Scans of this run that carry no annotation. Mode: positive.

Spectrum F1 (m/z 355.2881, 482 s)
{"peak_list": [[355.289, 100], [95.087, 11], [105.034, 6], [267.059, 6]]}

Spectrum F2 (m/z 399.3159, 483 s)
{"peak_list": [[399.314, 100], [397.302, 14], [339.230, 8], [337.208, 5], [311.300, 4], [357.240, 4]]}

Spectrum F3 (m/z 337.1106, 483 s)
{"peak_list": [[337.109, 100], [335.186, 11], [335.223, 3], [321.203, 3]]}

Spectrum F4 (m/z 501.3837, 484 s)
{"peak_list": [[501.384, 100], [339.227, 4], [357.236, 2], [499.358, 1], [340.230, 1], [395.255, 1], [498.286, 1]]}

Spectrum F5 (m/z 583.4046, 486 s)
{"peak_list": [[583.404, 100], [581.407, 2], [267.163, 1], [117.096, 1], [580.392, 1], [505.336, 1], [177.116, 1], [581.303, 1], [313.205, 1], [447.304, 1], [563.390, 1], [389.260, 1], [580.899, 1], [337.102, 1], [376.285, 1], [95.089, 1], [133.088, 1], [347.180, 1], [581.892, 1], [89.062, 1]]}

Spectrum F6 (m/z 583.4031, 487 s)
{"peak_list": [[583.402, 100], [581.384, 1], [580.399, 1], [580.891, 1], [267.161, 1], [389.261, 1], [447.297, 1], [117.092, 1], [505.335, 1], [419.260, 1], [175.135, 1], [563.386, 1], [313.206, 1], [133.087, 1], [157.106, 1], [580.356, 1], [519.281, 1], [371.245, 1]]}

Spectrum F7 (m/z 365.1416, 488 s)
{"peak_list": [[365.142, 100], [105.037, 6], [243.106, 5]]}

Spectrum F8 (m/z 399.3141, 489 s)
{"peak_list": [[399.313, 100], [397.299, 38], [215.030, 5], [311.305, 4], [105.035, 4], [149.064, 4]]}

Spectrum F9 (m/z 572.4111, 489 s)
{"peak_list": [[569.412, 100], [337.110, 42], [570.412, 36], [117.092, 22], [261.115, 19], [570.368, 18], [365.137, 18], [505.339, 17], [569.354, 17], [563.393, 16], [447.301, 14], [389.260, 12], [262.120, 10], [313.207, 10], [533.359, 9], [81.072, 8], [233.182, 8], [109.103, 8], [529.285, 8]]}

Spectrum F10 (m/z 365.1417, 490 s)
{"peak_list": [[365.142, 100], [300.886, 5], [243.101, 5]]}

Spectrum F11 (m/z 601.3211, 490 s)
{"peak_list": [[601.321, 100], [315.102, 34], [545.255, 16], [259.038, 16], [527.246, 15], [499.251, 12], [179.071, 11], [471.183, 10], [316.108, 5], [528.248, 5], [443.188, 4], [501.264, 4], [500.255, 4], [599.425, 4], [546.258, 3], [555.373, 2], [177.031, 2], [472.194, 2], [371.128, 2], [180.073, 1], [241.030, 1], [369.112, 1]]}

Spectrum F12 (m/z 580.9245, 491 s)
{"peak_list": [[263.000, 100], [180.994, 49], [235.004, 38], [244.988, 23], [533.354, 22], [319.064, 16], [264.003, 13], [199.003, 10], [449.204, 9], [237.057, 8], [162.980, 8], [375.126, 8], [216.993, 6], [523.271, 6], [152.999, 6], [337.103, 6], [267.164, 5], [577.415, 5], [447.297, 5], [393.133, 5], [579.366, 5], [579.414, 5]]}

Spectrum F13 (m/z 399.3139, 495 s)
{"peak_list": [[399.314, 100], [397.297, 29], [337.101, 4]]}

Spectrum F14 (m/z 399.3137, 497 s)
{"peak_list": [[399.313, 100], [397.296, 30], [337.108, 7], [149.062, 4]]}

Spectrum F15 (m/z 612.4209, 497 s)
{"peak_list": [[612.423, 100], [609.419, 10], [610.419, 4], [609.914, 4], [609.362, 4], [269.137, 2], [117.095, 1], [337.110, 1], [293.220, 1]]}

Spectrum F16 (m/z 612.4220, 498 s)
{"peak_list": [[612.422, 100], [609.413, 6], [610.414, 2], [609.911, 2], [331.219, 1], [117.092, 1], [315.108, 1], [609.856, 1], [610.348, 1], [180.106, 1], [365.145, 1], [610.495, 1], [481.369, 1]]}

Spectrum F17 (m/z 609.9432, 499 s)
{"peak_list": [[607.427, 100], [606.841, 59], [606.342, 54], [608.427, 52], [117.093, 47], [608.390, 35], [607.345, 32], [283.269, 20], [175.135, 19], [371.247, 19], [607.837, 18], [606.430, 18]]}

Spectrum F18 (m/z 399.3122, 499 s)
{"peak_list": [[399.314, 100], [397.298, 19], [137.063, 14], [327.232, 6], [156.139, 5], [311.300, 3]]}

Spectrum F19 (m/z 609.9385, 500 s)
{"peak_list": [[607.426, 100], [606.841, 50], [175.135, 42], [117.092, 34], [608.391, 31], [606.342, 26], [215.130, 23], [447.303, 20], [233.180, 20], [505.341, 19], [607.331, 16], [337.109, 15], [314.210, 15], [313.204, 15], [563.386, 15]]}

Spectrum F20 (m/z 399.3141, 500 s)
{"peak_list": [[399.313, 100], [397.299, 24], [137.061, 7]]}

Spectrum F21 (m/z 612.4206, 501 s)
{"peak_list": [[612.422, 100], [609.417, 2], [117.092, 2], [609.354, 1], [610.448, 1], [610.410, 1], [609.917, 1], [563.381, 1], [447.299, 1], [389.255, 1], [175.135, 1], [179.068, 1], [331.218, 1], [505.336, 1], [269.140, 1], [315.098, 1], [371.242, 1]]}

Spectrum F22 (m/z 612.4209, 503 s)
{"peak_list": [[612.422, 100], [609.414, 2], [610.420, 1], [175.135, 1], [331.215, 1], [117.092, 1], [609.345, 1], [447.301, 1], [389.255, 1], [609.846, 1], [267.164, 1], [313.204, 1], [505.343, 1], [233.179, 1], [179.073, 1], [269.136, 1], [609.906, 1], [317.175, 1]]}

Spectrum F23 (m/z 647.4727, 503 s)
{"peak_list": [[337.109, 100], [647.477, 75], [338.110, 9], [612.926, 9], [612.424, 8], [645.468, 5], [645.424, 4]]}

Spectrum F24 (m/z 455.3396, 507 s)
{"peak_list": [[455.341, 100], [437.347, 10], [453.353, 9], [453.323, 8], [452.525, 5], [452.332, 5], [175.148, 4]]}

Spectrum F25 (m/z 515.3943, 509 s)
{"peak_list": [[515.397, 100], [513.378, 9], [495.348, 3], [477.336, 3]]}

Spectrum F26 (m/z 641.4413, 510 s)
{"peak_list": [[641.442, 100], [639.438, 5], [337.108, 2], [638.420, 2], [638.932, 2], [447.294, 2], [305.154, 1], [389.255, 1]]}

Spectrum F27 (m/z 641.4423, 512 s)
{"peak_list": [[641.442, 100], [639.450, 4], [305.158, 2], [638.419, 2], [638.920, 1], [115.077, 1], [337.108, 1], [325.203, 1], [460.813, 1], [233.180, 1], [291.221, 1], [639.880, 1], [331.210, 1], [389.253, 1]]}

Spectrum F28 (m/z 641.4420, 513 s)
{"peak_list": [[641.442, 100], [639.427, 2], [305.159, 2], [175.136, 1], [638.438, 1], [117.092, 1], [447.298, 1], [563.380, 1], [505.338, 1], [337.106, 1], [325.198, 1], [157.104, 1], [638.921, 1], [639.360, 1], [389.261, 1]]}

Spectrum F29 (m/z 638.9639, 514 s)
{"peak_list": [[635.419, 100], [637.442, 95], [175.136, 65], [117.093, 55], [325.204, 46], [331.211, 45], [636.443, 45], [389.254, 42], [233.177, 40], [313.196, 34], [447.298, 34], [635.494, 33], [305.159, 28], [563.382, 28], [157.103, 27], [99.081, 26], [460.815, 23], [186.125, 22], [448.301, 22], [505.337, 22]]}

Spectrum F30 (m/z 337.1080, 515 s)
{"peak_list": [[337.108, 100], [335.186, 11]]}

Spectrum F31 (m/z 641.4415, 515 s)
{"peak_list": [[641.441, 100], [638.421, 1], [117.093, 1], [389.254, 1], [447.294, 1], [505.338, 1], [639.434, 1], [175.135, 1], [313.203, 1], [563.381, 1], [621.425, 1], [305.165, 1]]}

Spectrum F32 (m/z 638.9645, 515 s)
{"peak_list": [[635.422, 100], [117.091, 72], [637.432, 72], [636.423, 58], [505.336, 48], [447.299, 41], [389.254, 37], [371.241, 31], [635.489, 31], [175.136, 30], [313.203, 26], [337.102, 25], [621.416, 24], [563.385, 22], [636.363, 20], [331.207, 20], [233.180, 19], [559.414, 19], [157.121, 18], [99.083, 17], [305.160, 17], [390.856, 15]]}

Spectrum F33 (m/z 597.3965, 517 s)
{"peak_list": [[597.397, 100], [261.132, 18], [595.420, 11], [574.394, 6], [594.389, 6], [470.260, 5], [574.903, 4], [595.300, 4], [593.930, 4]]}

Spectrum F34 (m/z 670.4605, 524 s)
{"peak_list": [[670.462, 100], [117.093, 2], [667.438, 2], [667.520, 2], [668.520, 1], [668.446, 1], [215.148, 1], [668.948, 1], [447.302, 1], [175.136, 1], [389.258, 1], [505.336, 1], [283.261, 1], [668.406, 1], [149.060, 1], [233.179, 1], [313.202, 1], [337.103, 1]]}

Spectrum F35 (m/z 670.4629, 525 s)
{"peak_list": [[670.462, 100], [667.518, 2], [667.469, 2], [668.465, 1], [667.396, 1], [667.960, 1], [117.092, 1], [505.341, 1], [621.431, 1], [668.526, 1], [668.954, 1], [175.133, 1], [447.297, 1], [253.203, 1]]}

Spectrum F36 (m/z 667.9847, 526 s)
{"peak_list": [[117.094, 100], [665.431, 76], [563.388, 63], [665.481, 50], [447.298, 48], [389.253, 41], [505.338, 38], [175.134, 34], [621.428, 26], [313.205, 23], [665.372, 23], [664.448, 23], [641.753, 20], [487.337, 20]]}

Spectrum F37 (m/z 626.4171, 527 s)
{"peak_list": [[626.421, 100], [623.038, 69], [624.038, 14], [541.014, 13], [623.420, 8], [603.415, 6], [603.916, 6], [623.929, 5], [623.366, 5], [559.026, 4], [337.106, 4], [623.491, 4], [624.403, 3]]}

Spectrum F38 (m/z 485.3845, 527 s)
{"peak_list": [[485.388, 100], [483.374, 8]]}

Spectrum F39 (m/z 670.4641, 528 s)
{"peak_list": [[670.464, 100], [563.382, 1], [175.135, 1], [667.439, 1], [117.092, 1], [447.300, 1], [389.258, 1], [505.336, 1], [621.422, 1], [157.110, 1], [233.176, 1]]}

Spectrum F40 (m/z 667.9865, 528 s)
{"peak_list": [[447.299, 100], [175.135, 90], [389.253, 87], [665.476, 77], [666.458, 64], [157.105, 62], [313.205, 54], [117.094, 53], [621.430, 50], [337.104, 48], [664.484, 47], [448.303, 46], [331.208, 42], [505.340, 41], [233.180, 39], [186.128, 37], [563.384, 34], [255.158, 29], [664.941, 29], [118.097, 27], [663.038, 25], [665.607, 25]]}

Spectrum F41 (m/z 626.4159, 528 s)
{"peak_list": [[626.419, 100], [623.037, 49], [624.041, 13], [623.927, 6], [623.450, 5], [603.411, 5], [541.007, 5], [623.386, 5], [624.439, 5], [624.361, 3]]}

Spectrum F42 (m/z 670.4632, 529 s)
{"peak_list": [[670.464, 100], [447.298, 1], [667.425, 1], [389.254, 1], [117.092, 1], [505.340, 1], [563.386, 1]]}

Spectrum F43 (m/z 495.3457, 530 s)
{"peak_list": [[495.345, 100], [459.327, 11], [90.977, 7], [158.967, 6], [400.852, 6], [360.858, 5], [382.845, 4], [493.361, 4]]}

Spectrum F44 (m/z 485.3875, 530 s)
{"peak_list": [[485.386, 100], [483.350, 12], [437.267, 7], [300.891, 6]]}

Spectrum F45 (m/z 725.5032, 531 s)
{"peak_list": [[725.505, 100], [723.480, 12], [722.966, 9], [380.253, 8], [117.094, 7], [438.294, 7], [679.458, 7], [365.142, 6], [722.447, 6], [505.335, 5], [554.382, 5], [723.425, 5], [337.111, 4], [389.253, 4], [723.960, 4], [722.398, 4], [342.223, 4], [175.138, 4], [721.889, 4], [706.163, 4]]}

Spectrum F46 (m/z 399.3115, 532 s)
{"peak_list": [[399.313, 100], [397.333, 28], [337.107, 7]]}

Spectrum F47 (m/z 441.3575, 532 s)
{"peak_list": [[438.349, 100], [438.507, 95], [439.363, 54], [439.512, 52], [287.241, 42], [149.099, 26], [439.309, 25], [423.364, 24], [189.165, 21], [147.121, 21], [163.112, 20], [123.116, 20], [95.087, 20], [137.135, 19], [161.133, 19]]}

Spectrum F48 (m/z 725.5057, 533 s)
{"peak_list": [[725.505, 100], [723.484, 7], [496.346, 6], [447.291, 5], [467.313, 5], [505.343, 4], [721.896, 4], [722.449, 4], [186.125, 4], [409.282, 4], [706.502, 3], [706.833, 3], [722.974, 3], [723.409, 3], [722.392, 3], [706.157, 3], [365.140, 3], [438.285, 3], [467.814, 3], [563.377, 3]]}

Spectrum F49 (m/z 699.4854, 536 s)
{"peak_list": [[699.484, 100], [697.974, 3], [697.462, 3], [226.953, 2], [184.074, 2], [117.092, 2], [696.462, 2], [459.326, 1], [696.109, 1], [696.961, 1], [355.290, 1], [261.119, 1], [158.966, 1], [99.083, 1], [175.135, 1], [679.464, 1], [233.177, 1], [389.258, 1], [460.325, 1]]}

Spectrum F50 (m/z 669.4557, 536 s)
{"peak_list": [[669.455, 100], [667.462, 22], [667.083, 17], [667.416, 15], [665.953, 12], [143.106, 10], [666.746, 9], [620.414, 8], [666.459, 7], [652.078, 7], [667.953, 6]]}

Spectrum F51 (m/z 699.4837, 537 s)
{"peak_list": [[699.484, 100], [697.465, 2], [117.091, 1], [664.438, 1], [697.969, 1], [226.953, 1], [389.253, 1], [175.136, 1], [563.383, 1], [233.178, 1], [186.127, 1], [337.111, 1], [696.441, 1]]}

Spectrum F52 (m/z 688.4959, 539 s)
{"peak_list": [[686.456, 100], [686.959, 71], [175.135, 14], [447.295, 14], [505.338, 12], [389.256, 12], [685.467, 9], [563.379, 9], [655.436, 9], [679.465, 8], [117.092, 8], [331.212, 8], [621.419, 7], [313.204, 7], [233.175, 7], [355.266, 6], [506.341, 6], [686.534, 5], [337.110, 5], [655.945, 5], [685.948, 4]]}

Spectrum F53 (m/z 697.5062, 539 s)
{"peak_list": [[505.345, 100], [563.384, 94], [695.464, 80], [117.091, 72], [694.469, 71], [447.296, 67], [175.134, 64], [389.257, 58], [186.124, 52], [679.475, 47], [621.421, 42], [233.179, 39], [337.108, 37], [664.954, 37], [371.240, 36], [157.104, 35], [665.458, 33], [331.214, 31], [564.380, 31], [664.447, 31], [695.418, 30], [226.956, 29]]}

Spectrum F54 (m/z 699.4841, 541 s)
{"peak_list": [[699.484, 100], [389.254, 1], [447.296, 1], [117.091, 1], [505.337, 1], [697.475, 1], [175.134, 1], [621.420, 1], [664.449, 1], [186.127, 1], [563.380, 1], [313.203, 1]]}

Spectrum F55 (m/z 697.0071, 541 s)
{"peak_list": [[693.463, 100], [117.092, 76], [694.468, 71], [447.301, 67], [505.343, 66], [563.381, 65], [695.457, 61], [664.446, 51], [389.256, 51], [313.202, 50], [621.429, 46], [175.137, 46], [337.109, 46], [679.467, 34], [331.214, 32], [664.946, 32], [157.105, 32], [655.251, 26], [186.122, 26], [665.442, 23]]}

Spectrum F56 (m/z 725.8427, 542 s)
{"peak_list": [[725.840, 100], [438.292, 5], [337.109, 4], [723.499, 4], [706.493, 3], [438.788, 3], [677.234, 3], [467.312, 3], [723.146, 3], [409.278, 2], [563.383, 2], [722.479, 2], [439.297, 2], [351.228, 2], [365.143, 2], [429.287, 2], [447.299, 2], [723.410, 2], [467.808, 2], [505.336, 2], [525.362, 2], [679.466, 2]]}

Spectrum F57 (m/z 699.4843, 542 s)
{"peak_list": [[699.483, 100], [117.091, 1], [447.298, 1], [505.338, 1], [226.953, 1], [621.422, 1], [175.134, 1], [389.254, 1], [563.381, 1], [679.462, 1], [697.468, 1], [157.105, 1]]}

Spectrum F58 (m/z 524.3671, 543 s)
{"peak_list": [[524.367, 100], [522.590, 2], [252.881, 1]]}

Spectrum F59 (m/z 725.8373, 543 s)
{"peak_list": [[725.839, 100], [723.501, 5], [438.291, 4], [380.252, 4], [447.296, 3], [679.469, 3], [389.256, 3], [525.357, 3], [677.228, 3], [467.310, 2], [496.836, 2], [117.091, 2], [722.460, 2], [706.479, 2], [554.380, 2], [505.341, 2], [333.121, 2], [722.808, 2], [99.080, 2], [351.228, 1], [699.986, 1], [233.176, 1]]}

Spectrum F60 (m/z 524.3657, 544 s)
{"peak_list": [[524.366, 100], [322.870, 1], [173.156, 1], [184.890, 1], [522.601, 1]]}

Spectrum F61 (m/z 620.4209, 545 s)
{"peak_list": [[620.418, 100], [540.010, 91], [475.992, 31], [617.478, 27], [558.017, 26], [477.993, 24], [415.975, 17], [541.015, 15], [455.988, 15], [413.984, 14], [618.415, 14], [618.479, 13], [333.954, 11], [393.975, 10], [331.954, 9], [339.258, 8], [337.244, 8], [353.961, 8], [337.111, 8], [351.959, 7], [617.383, 7], [539.945, 7]]}

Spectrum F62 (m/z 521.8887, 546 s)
{"peak_list": [[184.889, 100], [519.350, 98], [322.868, 66], [520.343, 52], [240.921, 46]]}

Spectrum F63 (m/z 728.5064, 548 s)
{"peak_list": [[725.840, 100], [725.504, 82], [728.506, 77], [726.175, 67], [726.507, 34], [726.840, 12]]}

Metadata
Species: Homo sapiens
Mass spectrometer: impact
This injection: material: feces; method: C18 reverse phase, positive ESI, Bruker Maxis Impact; clinical group: type 1 diabetes; extract: methanol-water (1:1)
Study: SEED Grants - - Fecal
